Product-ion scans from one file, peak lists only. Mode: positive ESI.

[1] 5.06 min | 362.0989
79.021,19 92.029,24 98.975,73 116.986,31 134.996,16 149.060,37 158.996,34 174.091,91 176.989,78 177.005,19 194.999,86 201.102,65 237.010,29 297.122,19 323.093,100 349.153,51 350.156,15

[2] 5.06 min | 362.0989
98.975,56 116.985,26 149.059,26 158.996,27 174.091,53 176.989,60 177.006,15 194.999,69 201.102,44 237.010,17 323.092,100 349.155,34

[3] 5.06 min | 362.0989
98.975,74 174.091,68 176.989,74 201.102,60 323.092,100

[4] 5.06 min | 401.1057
98.975,31 116.986,20 149.059,19 158.996,22 174.091,43 176.989,41 194.999,44 201.101,30 323.093,100 349.154,29

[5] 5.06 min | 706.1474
362.099,2 529.217,100 530.219,29 531.222,6 551.198,5

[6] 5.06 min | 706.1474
92.029,53 174.091,32 369.053,59 512.091,27 513.095,100 582.132,27

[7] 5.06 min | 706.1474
92.030,76 369.050,73 513.091,100 678.149,45

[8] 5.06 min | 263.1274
254.587,54 256.607,58 263.127,100

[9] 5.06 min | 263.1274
62.019,57 79.022,66 152.951,52 154.967,31 170.961,47 198.957,100 221.948,31 263.127,30

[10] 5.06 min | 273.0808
79.021,51 92.026,26 185.005,44 194.989,100 195.948,28 213.000,61

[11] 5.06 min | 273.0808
79.022,33 92.027,17 166.995,25 185.005,23 194.990,100 213.000,52

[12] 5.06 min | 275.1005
79.022,100 81.070,35 151.959,23 187.133,30 196.951,33 214.961,32 223.031,21
